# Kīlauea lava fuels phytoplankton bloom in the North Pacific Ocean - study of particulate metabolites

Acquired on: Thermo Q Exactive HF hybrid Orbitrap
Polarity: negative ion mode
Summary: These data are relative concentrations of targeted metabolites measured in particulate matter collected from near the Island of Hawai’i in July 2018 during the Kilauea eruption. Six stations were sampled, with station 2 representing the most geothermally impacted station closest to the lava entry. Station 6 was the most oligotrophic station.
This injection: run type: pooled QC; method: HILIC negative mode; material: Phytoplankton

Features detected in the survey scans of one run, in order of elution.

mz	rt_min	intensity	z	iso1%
227.7244	9.01	1.2e5	-	-
144.0769	9.04	2.1e5	-	-
60.9568	9.04	1.8e5	-	-
109.0396	9.04	1.7e5	-	-
61.0042	9.04	1.0e5	-	-
199.1699	9.04	6.8e4	-	-
96.9764	9.06	2.9e5	-	-
83.0238	9.06	2.4e5	-	-
114.0549	9.08	2.1e5	-	-
219.8976	9.08	1.3e5	-	-
111.0189	9.08	8.6e4	-	-
171.8470	9.09	3.0e5	-	-
218.8960	9.09	1.1e5	-	-
260.7806	9.09	8.1e4	-	-
256.7844	9.09	7.2e4	-	-
258.7824	9.12	1.4e5	-	-
85.0283	9.12	1.1e5	-	-
284.2680	9.12	1.0e5	-	-
115.0390	9.12	6.5e4	-	-
137.9395	9.12	5.5e4	-	-
60.9474	9.14	1.5e5	-	-
121.0990	9.14	1.1e5	-	-
60.9754	9.14	8.9e4	-	-
136.9570	9.14	7.1e4	-	-
84.0079	9.15	7.1e4	-	-
214.0811	9.17	1.9e5	-	-
61.0358	9.17	1.5e5	-	-
165.0186	9.17	1.5e5	-	-
154.9466	9.18	3.2e5	-	-
302.6821	9.18	3.1e5	-	-
301.8887	9.18	2.3e5	-	-
303.8868	9.18	2.3e5	-	-
256.0862	9.18	1.6e5	-	-
282.0848	9.18	1.5e5	-	-
560.8760	9.18	1.5e5	-	-
140.9647	9.18	8.3e4	-	-
254.8891	9.18	8.2e4	-	-
228.0700	9.18	8.0e4	-	-
102.9876	9.20	3.3e5	-	-
151.0253	9.20	1.5e5	-	-
239.1401	9.20	1.1e5	-	-
283.6294	9.20	7.1e4	-	-
75.9934	9.22	3.2e5	-	-
116.9275	9.22	2.3e5	-	-
259.7317	9.23	2.4e5	-	-
255.7359	9.23	1.4e5	-	-
117.0397	9.23	1.4e5	-	-
268.0714	9.23	1.2e5	-	-
242.1035	9.23	8.4e4	-	-
206.1629	9.23	6.5e4	-	-
112.9982	9.23	4.9e4	-	-
134.9596	9.25	3.2e5	-	-
60.8695	9.25	3.1e5	-	-
257.7339	9.25	2.9e5	-	-
148.9610	9.25	1.8e5	-	-
133.9842	9.25	1.2e5	-	-
60.9667	9.25	1.1e5	-	-
127.8963	9.25	9.8e4	-	-
130.9826	9.25	9.8e4	-	-
258.7330	9.25	9.8e4	-	-
96.9837	9.25	9.3e4	-	-
125.8991	9.26	2.7e5	-	-
261.7298	9.26	1.2e5	-	-
201.1128	9.26	8.6e4	-	-
171.1383	9.26	7.1e4	-	-
192.9718	9.26	5.7e4	-	-
190.9744	9.28	1.5e5	-	-
134.9809	9.28	1.3e5	-	-
350.8676	9.28	1.2e5	-	-
206.9522	9.28	1.0e5	-	-
152.9702	9.28	7.3e4	-	-
215.7812	9.29	1.8e5	-	-
214.7828	9.29	7.6e4	-	-
176.8167	9.31	3.1e5	-	-
213.7835	9.31	2.6e5	-	-
194.9054	9.31	1.3e5	-	-
211.7861	9.31	1.2e5	-	-
60.9736	9.31	1.1e5	-	-
129.0911	9.31	6.6e4	-	-
118.9652	9.31	6.6e4	-	-
182.8101	9.31	6.2e4	-	-
125.8992	9.32	2.8e5	-	-
61.0271	9.32	1.6e5	-	-
216.7805	9.32	6.6e4	-	-
61.1147	9.34	3.6e5	-	-
180.8123	9.34	2.4e5	-	-
78.9657	9.34	1.1e5	-	-
63.9995	9.34	7.2e4	-	-
166.9271	9.34	6.4e4	-	-
110.9247	9.34	6.4e4	-	-
412.1479	9.34	4.7e4	-	-
61.0099	9.36	1.0e5	-	-
87.0076	9.36	5.1e4	-	-
136.8766	9.37	1.6e5	-	-
150.9496	9.37	1.2e5	-	-
89.0232	9.37	9.9e4	-	-
101.0232	9.37	6.0e4	-	-
60.8695	9.39	3.2e5	-	-
211.2816	9.39	6.8e4	-	-
210.0592	9.40	2.5e5	-	-
137.8909	9.40	9.0e4	-	-
208.9402	9.40	7.6e4	-	-
212.8725	9.40	5.6e4	-	-
138.8744	9.42	1.5e5	-	-
92.0243	9.42	5.1e4	-	-
60.9567	9.43	1.4e5	-	-
152.9469	9.43	9.6e4	-	-
283.6375	9.43	7.9e4	-	-
117.0182	9.43	4.2e4	-	-
61.0098	9.45	8.2e4	-	-
172.8297	9.45	6.8e4	-	-
170.8325	9.46	1.7e5	-	-
186.8907	9.46	6.6e4	-	-
158.9081	9.48	1.6e5	-	-
173.8282	9.48	1.1e5	-	-
138.0187	9.48	9.1e4	-	-
226.9068	9.48	6.0e4	-	-
130.9561	9.48	4.8e4	-	-
135.8939	9.51	2.4e5	-	-
132.8992	9.51	1.6e5	-	-
178.8332	9.51	1.1e5	-	-
182.9295	9.51	1.1e5	-	-
293.1763	9.51	8.5e4	-	-
98.0236	9.51	8.5e4	-	-
137.9397	9.51	4.5e4	-	-
61.0167	9.53	1.5e5	-	-
184.8935	9.53	8.1e4	-	-
228.0701	9.53	7.4e4	-	-
166.9273	9.53	5.5e4	-	-
414.1637	9.54	1.0e5	-	-
227.7208	9.54	1.0e5	-	-
91.0290	9.54	9.1e4	-	-
92.0243	9.54	6.6e4	-	-
161.0448	9.54	4.1e4	-	-
214.0815	9.56	1.6e5	-	-
152.0345	9.56	3.5e4	-	-
107.0352	9.57	2.2e5	-	-
166.8349	9.57	1.4e5	-	-
132.0557	9.57	1.3e5	-	-
245.0862	9.57	8.1e4	-	-
68.0129	9.57	6.7e4	-	-
152.9259	9.57	6.0e4	-	-
96.9837	9.57	5.4e4	-	-
210.9374	9.59	6.4e4	-	-
234.9894	9.59	4.7e4	-	-
266.8812	9.59	3.9e4	-	-
61.0168	9.60	7.9e4	-	-
256.0594	9.60	5.6e4	-	-
217.0296	9.62	1.5e5	-	-
234.8984	9.62	6.8e4	-	-
188.9029	9.62	6.2e4	-	-
171.1384	9.63	6.2e4	-	-
226.9069	9.63	5.3e4	-	-
232.9012	9.65	2.5e5	-	-
60.8695	9.65	2.1e5	-	-
138.8592	9.65	1.5e5	-	-
209.8436	9.65	9.1e4	-	-
160.8413	9.65	7.5e4	-	-
115.0390	9.65	7.0e4	-	-
168.8316	9.65	6.4e4	-	-
350.8673	9.65	5.8e4	-	-
190.8765	9.66	1.5e5	-	-
207.8464	9.66	9.7e4	-	-
231.9042	9.66	9.0e4	-	-
282.7710	9.66	8.6e4	-	-
190.8999	9.66	7.9e4	-	-
172.9104	9.66	6.6e4	-	-
93.9596	9.68	1.5e5	-	-
214.8588	9.68	9.0e4	-	-
162.8383	9.68	6.0e4	-	-
259.9604	9.68	4.1e4	-	-
102.0549	9.68	4.0e4	-	-
204.8484	9.69	2.3e5	-	-
270.7596	9.69	7.3e4	-	-
112.9982	9.69	5.2e4	-	-
256.0861	9.69	5.2e4	-	-
208.8428	9.71	2.4e5	-	-
227.7246	9.71	8.7e4	-	-
177.8367	9.71	6.6e4	-	-
60.9670	9.71	6.3e4	-	-
210.8401	9.72	9.6e4	-	-
61.0037	9.72	8.2e4	-	-
171.0657	9.72	7.0e4	-	-
96.9534	9.72	5.9e4	-	-
114.9352	9.74	2.9e5	-	-
108.9364	9.74	2.3e5	-	-
313.9088	9.74	1.2e5	-	-
122.9510	9.74	1.0e5	-	-
87.0075	9.74	5.8e4	-	-
120.9538	9.75	1.9e5	-	-
257.9394	9.75	1.1e5	-	-
181.0474	9.75	1.0e5	-	-
180.0660	9.75	7.9e4	-	-
338.0058	9.75	7.0e4	-	-
61.0100	9.75	6.6e4	-	-
214.0812	9.77	1.6e5	-	-
205.8492	9.77	7.5e4	-	-
189.8802	9.77	6.8e4	-	-
61.1147	9.78	2.0e5	-	-
257.9251	9.78	9.3e4	-	-
